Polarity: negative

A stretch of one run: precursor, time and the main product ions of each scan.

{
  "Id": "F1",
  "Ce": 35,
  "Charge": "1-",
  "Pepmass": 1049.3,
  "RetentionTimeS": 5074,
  "peaks": [[465.3, 23.2], [506.7, 6.8], [524.9, 22.6], [668.1, 46.8], [668.9, 7.8], [709.9, 100.0], [710.6, 3.4], [727.8, 32.3], [751.1, 8.7]]
}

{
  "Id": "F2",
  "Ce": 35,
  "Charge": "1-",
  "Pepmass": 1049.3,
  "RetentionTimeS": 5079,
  "peaks": [[465.5, 23.0], [507.0, 55.2], [525.1, 19.2], [667.9, 64.5], [709.8, 100.0], [710.4, 15.8], [728.1, 22.0], [972.0, 11.8]]
}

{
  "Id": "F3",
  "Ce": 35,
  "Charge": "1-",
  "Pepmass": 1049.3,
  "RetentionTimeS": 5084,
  "peaks": [[322.1, 10.3], [524.6, 6.9], [525.3, 30.1], [608.7, 12.8], [668.3, 100.0], [669.3, 25.9], [710.1, 45.1], [711.0, 13.5], [712.3, 6.4], [728.0, 51.7]]
}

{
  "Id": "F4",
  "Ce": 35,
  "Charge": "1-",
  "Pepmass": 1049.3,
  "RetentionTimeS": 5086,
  "peaks": [[465.1, 7.2], [506.9, 22.5], [507.9, 6.0], [524.3, 20.7], [668.2, 50.3], [710.0, 100.0], [727.8, 24.8]]
}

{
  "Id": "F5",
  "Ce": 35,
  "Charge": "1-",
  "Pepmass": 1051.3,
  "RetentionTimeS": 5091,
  "peaks": [[321.4, 5.0], [447.3, 3.0], [465.4, 10.2], [507.1, 10.6], [524.2, 5.8], [524.8, 4.0], [526.9, 3.7], [608.4, 3.0], [609.4, 6.6], [625.9, 3.0], [626.9, 4.0], [668.1, 69.9], [669.3, 13.4], [710.1, 100.0], [711.0, 13.0], [712.6, 6.4], [713.5, 8.0], [727.8, 47.5], [769.8, 8.9], [829.5, 11.7]]
}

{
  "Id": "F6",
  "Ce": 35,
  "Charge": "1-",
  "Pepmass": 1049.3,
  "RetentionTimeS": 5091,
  "peaks": [[322.2, 12.2], [465.2, 22.3], [524.8, 66.1], [668.0, 73.8], [669.1, 23.0], [710.0, 100.0], [710.9, 39.6], [728.0, 11.3]]
}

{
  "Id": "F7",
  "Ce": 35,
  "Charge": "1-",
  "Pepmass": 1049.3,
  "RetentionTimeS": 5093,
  "peaks": [[387.2, 4.7], [423.0, 11.9], [465.3, 3.3], [506.8, 19.5], [508.4, 2.9], [524.9, 30.2], [525.9, 6.3], [626.0, 5.8], [668.1, 100.0], [669.2, 2.4], [710.0, 66.3], [710.9, 23.0], [728.0, 23.7], [728.9, 7.3], [942.9, 9.0], [1000.9, 3.3]]
}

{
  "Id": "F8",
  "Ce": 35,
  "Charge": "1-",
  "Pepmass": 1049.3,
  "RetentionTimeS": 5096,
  "peaks": [[322.2, 7.8], [507.1, 22.2], [626.1, 9.9], [668.3, 100.0], [669.2, 19.4], [710.1, 84.0], [711.1, 21.8], [728.0, 25.0], [827.3, 4.8], [828.1, 6.2], [1045.0, 7.2]]
}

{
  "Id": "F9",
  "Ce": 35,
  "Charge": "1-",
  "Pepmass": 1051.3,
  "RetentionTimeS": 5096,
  "peaks": [[465.2, 5.4], [507.3, 15.0], [524.9, 35.9], [561.9, 6.8], [668.1, 100.0], [671.2, 8.0], [710.0, 96.7], [711.3, 55.0], [727.9, 18.2], [791.4, 9.3]]
}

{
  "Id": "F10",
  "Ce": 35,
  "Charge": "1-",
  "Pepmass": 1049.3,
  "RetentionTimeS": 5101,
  "peaks": [[507.0, 14.4], [607.7, 6.0], [625.9, 12.2], [668.1, 44.4], [669.0, 14.5], [710.1, 100.0], [711.0, 21.2], [727.8, 5.6], [828.8, 3.3], [888.3, 9.2], [985.8, 11.0]]
}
